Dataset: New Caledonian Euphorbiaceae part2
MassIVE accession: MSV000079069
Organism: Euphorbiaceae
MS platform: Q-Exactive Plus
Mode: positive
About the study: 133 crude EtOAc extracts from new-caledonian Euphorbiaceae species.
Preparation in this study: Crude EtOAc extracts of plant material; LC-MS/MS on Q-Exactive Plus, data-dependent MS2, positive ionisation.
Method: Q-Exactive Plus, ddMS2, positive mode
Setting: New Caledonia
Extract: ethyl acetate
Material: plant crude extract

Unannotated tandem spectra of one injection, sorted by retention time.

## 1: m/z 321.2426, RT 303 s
{67.055|1498, 79.055|1241, 81.070|2268, 93.070|1888, 95.086|2539, 107.086|1296, 121.102|1815, 135.117|1193, 229.195|2581, 275.201|10000}

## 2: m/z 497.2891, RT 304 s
{81.071|1714, 93.070|1924, 95.086|1958, 107.086|1821, 119.086|2007, 121.102|1168, 145.101|1321, 159.117|1427, 206.092|2091, 497.286|10000}

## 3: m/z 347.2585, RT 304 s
{81.071|6597, 95.086|7876, 107.086|7466, 109.102|9121, 121.101|4900, 133.101|4790, 135.117|5449, 149.133|7979, 159.117|7202, 269.226|10000}

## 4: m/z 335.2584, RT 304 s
{81.070|3757, 95.086|6001, 107.086|8062, 109.102|3057, 133.101|4612, 135.117|2261, 149.133|5806, 161.132|4153, 175.149|2817, 257.227|10000}

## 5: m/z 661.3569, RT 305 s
{107.047|2104, 149.057|1610, 166.060|3171, 233.115|3044, 305.136|1152, 309.183|2174, 315.193|2456, 369.204|9448, 370.207|1173, 429.225|10000}

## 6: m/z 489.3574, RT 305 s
{81.070|5273, 95.086|7139, 107.086|6450, 109.102|6382, 121.101|10000, 123.117|7271, 137.096|5015, 147.117|7910, 149.133|4856, 161.133|6138}

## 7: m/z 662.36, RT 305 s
{107.047|2996, 149.057|2834, 166.060|4392, 233.115|4548, 309.182|2488, 315.193|2937, 369.204|10000, 370.207|3376, 429.225|8682, 430.228|4231}

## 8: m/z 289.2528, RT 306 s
{81.070|2844, 95.086|2839, 107.086|2644, 109.101|2583, 121.101|1758, 123.117|2517, 135.117|1405, 149.132|4626, 163.148|10000, 289.252|1393}

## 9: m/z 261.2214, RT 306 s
{67.055|3250, 81.070|4421, 93.070|4417, 95.086|8174, 105.070|2993, 107.086|3750, 119.086|3000, 121.101|6099, 135.117|3657, 261.221|10000}

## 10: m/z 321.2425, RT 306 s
{67.055|7202, 79.055|4297, 81.070|8789, 93.070|6665, 95.086|10000, 107.086|5015, 109.101|4236, 121.101|5703, 135.117|5093, 261.221|3828}

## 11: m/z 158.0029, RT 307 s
{55.935|987, 74.938|1147, 78.998|1694, 97.008|3303, 106.992|9204, 115.964|3120, 117.960|1525, 125.003|10000, 128.951|1045, 135.945|544}

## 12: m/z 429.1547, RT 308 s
{135.044|3738, 147.044|5591, 149.023|10000, 157.065|1851, 160.052|1564, 177.055|5820, 187.075|2551, 189.055|2246, 261.091|3091, 289.086|2269}

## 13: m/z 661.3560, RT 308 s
{107.047|8345, 149.057|4697, 161.057|2786, 166.060|10000, 173.094|3420, 233.115|8765, 305.137|3105, 315.193|8862, 369.203|6382, 429.225|5552}

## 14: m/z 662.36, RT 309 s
{107.047|8604, 149.058|4114, 161.058|3130, 166.060|10000, 173.094|2333, 233.115|8345, 305.137|3411, 315.193|8281, 369.204|4062, 429.225|2678}

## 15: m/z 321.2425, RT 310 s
{67.055|6104, 81.070|8257, 93.070|7202, 95.086|10000, 105.070|4275, 107.086|5708, 119.086|4780, 121.101|6304, 133.101|4817, 135.117|4714}

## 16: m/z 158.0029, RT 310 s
{55.935|903, 74.938|1201, 76.933|542, 78.998|1648, 97.008|3098, 106.992|9004, 115.964|3279, 117.960|1598, 125.003|10000, 128.951|1001}

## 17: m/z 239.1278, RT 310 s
{71.050|2769, 113.060|1270, 165.091|2271, 192.078|1011, 193.086|810, 193.122|2578, 197.081|1231, 221.117|10000, 222.121|1001, 239.127|8755}

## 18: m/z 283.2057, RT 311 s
{69.071|2059, 147.080|1675, 161.096|2104, 185.096|1786, 187.112|2686, 199.112|6157, 201.127|2246, 213.127|3628, 227.143|2308, 283.205|10000}

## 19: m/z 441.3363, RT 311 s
{81.070|7549, 95.086|9854, 107.086|2279, 109.101|4956, 121.101|2563, 123.117|4417, 133.101|2178, 135.117|2139, 137.132|10000, 147.117|1880}

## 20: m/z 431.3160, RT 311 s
{85.065|10000, 95.086|6050, 107.086|4314, 109.102|3921, 111.081|6274, 121.101|4333, 135.117|5010, 139.075|6567, 145.101|4419, 159.117|4309}

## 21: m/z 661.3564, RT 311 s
{107.047|10000, 166.060|6201, 173.094|2637, 233.114|4988, 301.177|2458, 305.136|2361, 315.193|5308, 369.203|2549, 428.215|1078, 429.223|2253}

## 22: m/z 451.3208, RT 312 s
{107.086|8232, 121.101|8423, 133.101|10000, 137.096|8784, 147.117|7466, 149.096|7485, 159.117|8555, 161.132|6592, 173.133|8184, 187.148|6060}

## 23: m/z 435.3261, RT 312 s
{81.070|5713, 95.086|10000, 107.086|7866, 109.102|9219, 119.086|6284, 121.101|6250, 123.117|6099, 133.101|5454, 147.117|5723, 417.315|5791}

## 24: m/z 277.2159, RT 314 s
{67.055|3828, 79.055|3901, 81.070|5425, 93.070|8691, 95.086|4187, 107.086|5552, 121.101|10000, 135.117|9209, 149.132|3679, 231.211|3230}

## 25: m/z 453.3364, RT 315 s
{95.086|8633, 107.086|7583, 109.101|7993, 119.086|8491, 121.101|10000, 133.101|9316, 137.096|9238, 147.117|6880, 159.117|6709, 173.133|7373}

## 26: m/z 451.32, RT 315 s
{95.086|7104, 107.086|6982, 109.102|6694, 121.101|7349, 133.101|6909, 135.081|5562, 137.096|10000, 145.101|6255, 149.096|6040, 159.117|5586}

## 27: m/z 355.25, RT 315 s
{67.055|7310, 69.071|6030, 81.070|9673, 93.070|6504, 95.086|10000, 109.101|5850, 121.101|9473, 135.117|5640, 137.096|8589, 139.112|7075}

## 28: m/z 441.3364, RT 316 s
{81.070|8140, 95.086|7583, 107.086|6162, 109.101|6812, 121.101|10000, 133.101|8325, 147.117|6787, 159.117|9570, 161.132|7632, 175.148|5679}

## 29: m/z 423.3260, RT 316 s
{85.065|8604, 95.086|10000, 107.086|8506, 109.101|9692, 119.086|9492, 121.101|8882, 133.101|9180, 147.117|7319, 159.117|8950, 161.132|8740}

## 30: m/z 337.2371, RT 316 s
{67.055|5894, 69.070|3438, 81.070|10000, 93.070|2930, 95.086|4182, 121.101|3845, 123.117|3000, 139.112|6050, 193.122|3811, 277.216|5698}

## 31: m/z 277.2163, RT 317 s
{67.055|2671, 79.055|5859, 81.070|3828, 93.070|10000, 95.086|3323, 107.086|6572, 109.102|1827, 121.101|6699, 135.117|6768, 149.132|3047}

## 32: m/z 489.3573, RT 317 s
{95.086|6543, 107.086|5923, 109.101|5542, 121.101|10000, 123.081|5645, 123.117|7695, 133.101|5142, 135.117|7246, 147.117|6060, 161.132|5703}

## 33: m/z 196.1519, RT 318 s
{61.011|1056, 73.047|1704, 79.022|561, 81.070|1604, 89.042|526, 91.058|10000, 93.037|576, 105.074|999, 107.053|1010, 173.136|1780}

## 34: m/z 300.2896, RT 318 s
{57.071|1714, 58.066|3618, 71.086|1155, 85.102|649, 95.086|407, 104.071|5796, 109.101|338, 121.101|328, 255.211|350, 300.289|10000}

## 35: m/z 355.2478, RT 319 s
{64.020|5273, 67.055|6450, 69.070|4441, 81.070|10000, 93.070|4863, 95.086|8970, 109.102|4795, 121.101|5366, 135.117|3809, 137.096|4094}

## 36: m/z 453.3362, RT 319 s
{64.054|6738, 81.070|5723, 95.086|10000, 107.086|9326, 109.101|7344, 121.101|9878, 133.101|8276, 135.117|6338, 147.117|8018, 159.117|6855}

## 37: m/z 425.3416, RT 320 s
{81.070|6196, 85.065|5845, 95.086|9722, 107.086|7856, 109.101|6860, 121.101|7349, 123.117|8145, 135.117|10000, 137.133|5391, 149.132|6709}

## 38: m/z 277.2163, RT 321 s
{67.055|2788, 79.055|5449, 81.070|3589, 93.070|10000, 95.086|2842, 107.086|6372, 121.101|6670, 133.101|1786, 135.117|6157, 149.132|2612}

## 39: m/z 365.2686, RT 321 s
{81.070|3833, 95.086|10000, 105.070|3955, 107.086|5879, 119.086|5557, 121.101|3682, 133.101|4583, 147.117|6211, 159.117|4421, 193.159|4709}

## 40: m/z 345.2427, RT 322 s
{95.086|4653, 107.086|3845, 109.102|4587, 119.086|3743, 133.101|4929, 159.117|3618, 171.117|3665, 241.195|4807, 267.211|10000, 285.221|5508}

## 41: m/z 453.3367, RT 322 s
{95.086|6899, 107.086|7715, 119.086|7080, 121.101|7627, 133.101|6924, 145.101|5229, 159.117|6641, 187.148|5898, 189.164|9702, 201.164|10000}

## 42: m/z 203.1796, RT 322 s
{81.070|2150, 95.086|5405, 105.070|2344, 107.086|3518, 109.102|4089, 119.086|2338, 121.101|2170, 133.101|2542, 147.117|3857, 203.180|10000}

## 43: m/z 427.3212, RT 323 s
{85.065|8145, 107.086|6870, 121.101|9346, 133.101|9990, 135.117|7163, 147.117|9863, 149.133|7437, 161.132|10000, 173.132|8423, 175.148|9849}

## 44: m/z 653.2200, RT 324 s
{425.124|1060, 501.155|1869, 519.166|2554, 533.181|2537, 535.160|10000, 536.163|1190, 551.192|2751, 561.176|3420, 579.185|1621, 593.203|1426}

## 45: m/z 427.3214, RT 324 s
{85.065|9429, 107.086|6235, 119.086|6196, 121.101|9199, 133.101|9390, 147.117|9214, 149.133|6499, 161.132|10000, 173.133|7017, 175.148|9565}

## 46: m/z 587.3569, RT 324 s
{107.047|662, 124.050|859, 166.060|594, 263.126|757, 327.194|1737, 387.214|1925, 395.256|10000, 396.261|1112, 455.278|5801, 456.282|1052}

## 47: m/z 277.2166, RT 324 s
{67.055|2805, 79.055|5542, 81.071|4187, 93.070|10000, 95.086|3596, 107.086|6606, 121.102|6187, 133.102|2046, 135.117|7344, 149.133|3528}

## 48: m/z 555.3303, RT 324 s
{215.141|705, 229.157|1281, 348.243|821, 349.251|8271, 350.253|611, 451.319|2529, 477.297|555, 495.307|10000, 496.313|1488}

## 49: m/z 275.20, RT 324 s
{67.055|2732, 81.070|3242, 91.055|4478, 95.086|2742, 105.070|7202, 119.086|5439, 133.101|10000, 145.101|2783, 147.117|5596, 275.201|8701}

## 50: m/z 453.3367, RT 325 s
{95.086|7764, 107.086|7119, 109.102|5435, 119.086|7227, 121.101|6816, 133.101|5557, 159.117|6343, 187.148|5898, 189.164|7886, 201.164|10000}

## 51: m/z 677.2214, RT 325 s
{59.943|352, 63.893|7847, 124.856|406, 336.375|383, 337.207|600, 514.305|937, 617.202|679, 651.719|397, 655.324|441, 677.223|10000}

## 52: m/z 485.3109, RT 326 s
{67.055|6943, 69.071|4773, 79.055|4094, 81.070|8701, 93.070|6821, 95.086|7871, 107.086|5342, 117.055|4187, 121.101|10000, 135.117|7412}

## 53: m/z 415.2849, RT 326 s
{81.070|3667, 95.086|5513, 107.086|4810, 119.086|3811, 121.101|7417, 133.101|10000, 145.101|3459, 147.117|4570, 159.117|4844, 173.132|3943}

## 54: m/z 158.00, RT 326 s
{74.938|1654, 76.934|742, 78.998|1750, 97.008|3098, 106.992|9028, 115.964|4504, 117.960|2183, 125.003|10000, 128.951|890, 133.975|696}

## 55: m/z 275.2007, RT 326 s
{81.070|6152, 93.070|10000, 105.070|7251, 107.086|6875, 119.086|7119, 121.101|6313, 133.101|7612, 135.117|6182, 147.117|7329, 275.200|6602}

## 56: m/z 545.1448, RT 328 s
{427.081|2866, 429.101|2068, 441.099|1647, 445.091|3059, 456.083|2228, 459.108|10000, 460.112|2054, 470.100|2032, 471.108|4045, 487.103|5728}

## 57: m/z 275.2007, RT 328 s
{81.070|4275, 91.055|5527, 95.086|2891, 105.070|8013, 107.086|2966, 119.086|8374, 133.101|10000, 147.117|7769, 159.117|2825, 275.201|9111}

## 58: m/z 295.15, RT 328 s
{81.071|343, 153.091|544, 179.070|1321, 181.086|486, 207.102|358, 210.052|3040, 225.076|10000, 226.079|548, 249.148|421}

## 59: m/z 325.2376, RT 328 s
{57.071|4497, 67.055|5688, 69.071|7705, 81.070|9780, 83.086|8291, 95.086|10000, 97.102|5537, 109.102|7607, 121.101|7124, 135.117|7109}

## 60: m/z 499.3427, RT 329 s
{107.086|2942, 119.086|3909, 121.101|2961, 133.101|4438, 159.117|3716, 177.128|5752, 185.133|2908, 199.148|3096, 203.143|10000, 217.159|5781}

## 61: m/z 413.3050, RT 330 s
{95.086|8164, 107.086|9180, 109.101|6636, 121.101|9990, 133.101|10000, 135.081|9951, 135.117|9434, 147.117|7881, 159.117|7891, 175.112|9741}

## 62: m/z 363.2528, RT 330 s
{81.070|1318, 93.070|1262, 95.086|10000, 105.070|1351, 107.086|1281, 119.086|1537, 131.085|2002, 145.101|2866, 159.117|1506, 173.133|2004}

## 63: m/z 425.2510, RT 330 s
{81.070|6733, 95.086|8984, 107.086|10000, 109.102|7324, 121.101|7974, 133.101|6572, 135.117|7715, 149.133|6108, 159.117|6343, 161.133|6377}

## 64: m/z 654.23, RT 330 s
{501.154|3538, 507.165|9175, 508.169|4365, 519.165|7866, 520.169|4155, 533.182|4429, 535.159|10000, 536.164|5864, 551.191|5747, 561.175|4436}

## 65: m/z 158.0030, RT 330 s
{55.935|635, 74.938|1576, 78.998|1646, 97.008|3201, 102.092|638, 106.992|9277, 115.964|4368, 117.960|2020, 125.003|10000, 128.951|834}

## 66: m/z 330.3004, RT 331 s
{56.050|309, 60.045|1115, 74.061|10000, 95.086|336, 282.279|519}

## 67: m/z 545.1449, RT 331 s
{64.082|1813, 427.081|2996, 429.099|2484, 445.091|2805, 456.084|2155, 459.107|10000, 460.112|2534, 470.099|2294, 471.107|3457, 487.102|5591}

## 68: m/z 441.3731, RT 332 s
{95.086|10000, 107.086|6719, 109.102|8511, 119.086|5034, 121.101|8525, 133.101|8008, 135.117|6675, 147.117|6191, 149.132|8052, 161.132|5728}

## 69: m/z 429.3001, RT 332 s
{95.086|3562, 107.086|4834, 121.101|3875, 133.101|7593, 135.080|10000, 135.117|3694, 147.117|5146, 161.096|3948, 175.112|5122, 203.143|5396}

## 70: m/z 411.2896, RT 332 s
{107.086|5884, 121.101|5151, 133.101|8276, 135.080|10000, 135.117|4707, 147.117|7148, 149.096|4707, 175.112|6606, 203.143|6777, 215.143|7129}

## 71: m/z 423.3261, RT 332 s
{85.065|7656, 95.086|5664, 97.065|10000, 107.086|7690, 119.086|5601, 121.101|6162, 133.101|5474, 159.117|5532, 161.132|7852, 187.148|5688}

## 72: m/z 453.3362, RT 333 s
{81.070|6670, 95.086|9668, 107.086|10000, 109.101|9253, 119.086|6992, 121.101|9712, 133.101|7993, 137.096|9795, 147.117|6572, 159.117|7285}

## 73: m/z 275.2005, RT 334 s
{79.055|5146, 91.055|4558, 93.070|4824, 105.070|8218, 107.086|6367, 119.086|7329, 133.101|8999, 147.117|6523, 149.096|10000, 275.200|9292}

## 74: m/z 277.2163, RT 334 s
{67.055|3318, 79.055|2585, 81.070|2891, 93.070|4607, 95.086|2012, 107.086|2842, 121.101|10000, 135.117|5283, 149.133|1114, 277.216|1790}

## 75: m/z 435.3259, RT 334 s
{81.070|4265, 95.086|10000, 107.086|9121, 109.102|8379, 119.086|4800, 121.102|8423, 133.101|5190, 137.096|5103, 149.096|6338, 159.117|5073}

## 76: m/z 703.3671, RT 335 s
{149.057|2886, 208.071|562, 275.125|2455, 351.193|3264, 357.203|1943, 369.202|567, 411.214|7173, 412.217|776, 471.235|10000, 472.239|934}

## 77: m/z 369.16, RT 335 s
{131.000|1853, 143.000|875, 170.995|2434, 174.990|5771, 185.011|7383, 189.006|10000, 199.026|4392, 203.021|4587, 213.041|1418, 217.037|748}

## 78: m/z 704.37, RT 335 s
{149.058|3809, 208.071|804, 275.126|2832, 351.193|3816, 352.197|1458, 357.204|2252, 411.215|7593, 412.218|2900, 471.236|10000, 472.239|4502}

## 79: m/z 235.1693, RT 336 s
{57.071|3445, 93.070|131, 95.086|154, 121.101|131, 123.044|244, 179.107|4338, 180.110|352, 219.138|153, 235.169|10000}

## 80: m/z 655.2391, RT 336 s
{469.153|917, 517.185|1057, 535.196|1816, 545.181|1365, 547.196|909, 563.190|2277, 577.206|2610, 579.185|1920, 595.218|10000, 596.221|1399}

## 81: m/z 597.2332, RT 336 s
{93.070|2725, 121.065|10000, 425.123|2856, 459.165|2703, 471.166|3210, 485.144|6016, 519.201|3792, 551.228|1946, 579.223|9131, 597.233|6226}

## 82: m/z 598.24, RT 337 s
{93.070|3008, 121.065|10000, 425.123|1963, 459.165|2061, 471.165|2505, 485.144|4893, 519.202|3245, 579.222|6504, 580.226|4089, 598.237|2585}

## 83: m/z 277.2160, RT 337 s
{67.055|3599, 79.055|2805, 81.070|3423, 93.070|5503, 95.086|2303, 107.086|3162, 121.101|10000, 135.117|6025, 149.132|1753, 277.217|1940}

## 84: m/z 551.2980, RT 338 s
{120.019|292, 206.091|3406, 207.095|187, 483.237|168, 533.288|312, 551.298|10000}

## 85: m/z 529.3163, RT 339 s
{81.070|6567, 93.070|10000, 95.086|9937, 107.086|7998, 119.086|9932, 121.101|6753, 131.086|7271, 133.101|7158, 145.101|6934, 159.117|6182}

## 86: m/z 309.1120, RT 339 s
{64.014|939, 121.065|2382, 135.044|2092, 218.073|867, 221.096|2373, 250.098|2896, 276.078|8564, 277.081|943, 291.101|5000, 309.112|10000}

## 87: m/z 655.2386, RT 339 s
{64.051|906, 535.197|1404, 537.175|1304, 545.180|1483, 563.191|2158, 564.196|908, 577.208|1971, 579.186|1923, 595.218|10000, 596.221|1476}

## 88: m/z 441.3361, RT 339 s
{81.070|6118, 95.086|7529, 107.086|6821, 109.101|6025, 119.086|5283, 121.101|10000, 133.101|7471, 135.117|5571, 159.117|5098, 175.148|5337}

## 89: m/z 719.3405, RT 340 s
{62.923|587, 63.910|10000, 165.031|665, 191.086|494, 215.244|590, 224.045|2095, 291.098|1819, 458.007|545, 688.469|570}

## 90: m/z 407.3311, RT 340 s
{85.065|6416, 95.086|10000, 107.086|7803, 109.102|5664, 119.086|5552, 121.101|7568, 133.101|5933, 159.117|5674, 187.148|9424, 201.164|8291}

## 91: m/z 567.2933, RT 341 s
{120.018|4202, 133.026|523, 173.057|543, 367.188|1660, 509.248|592, 535.266|10000, 536.270|1595}

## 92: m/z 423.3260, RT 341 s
{85.065|8218, 95.086|8516, 107.086|7769, 119.086|7388, 121.101|8672, 133.101|10000, 145.101|8086, 159.117|8628, 161.132|9619, 187.148|7734}

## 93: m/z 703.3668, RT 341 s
{64.017|1757, 149.057|10000, 208.070|2169, 259.131|747, 275.125|7959, 343.189|1277, 347.146|1212, 357.204|6709, 411.213|928, 471.235|775}

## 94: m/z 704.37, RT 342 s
{63.938|1312, 149.057|10000, 208.071|2214, 259.130|944, 275.125|6968, 276.129|1641, 343.187|1417, 347.147|1118, 357.204|5176, 358.206|1785}

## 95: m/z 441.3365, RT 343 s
{85.065|7383, 95.086|5840, 109.102|6167, 121.101|6411, 133.101|9160, 145.101|6475, 159.117|5679, 173.132|5269, 175.148|5283, 191.143|10000}

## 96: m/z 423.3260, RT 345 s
{95.086|8901, 107.086|6763, 109.102|7100, 119.086|6445, 121.102|8218, 133.101|7051, 135.117|6499, 137.096|10000, 147.117|6357, 173.133|6016}

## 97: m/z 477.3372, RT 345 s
{95.086|6201, 107.086|6968, 119.086|7241, 121.101|9951, 133.101|10000, 145.101|6279, 147.117|6123, 149.096|7715, 159.117|7700, 173.133|6748}

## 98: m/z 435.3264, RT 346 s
{95.086|7920, 107.086|6689, 109.102|8130, 119.086|6611, 121.102|7876, 133.101|10000, 135.081|6714, 147.117|7373, 159.117|7510, 173.133|5435}

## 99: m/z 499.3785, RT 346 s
{81.070|7622, 93.070|7065, 95.086|10000, 107.086|9653, 109.102|7163, 119.086|8374, 121.102|9277, 133.101|7090, 135.117|6445, 159.117|6387}

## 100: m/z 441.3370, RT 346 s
{81.071|5522, 95.086|8804, 107.086|6655, 109.102|7192, 121.101|10000, 133.101|6689, 145.101|6289, 149.132|5811, 159.117|5581, 161.133|5918}
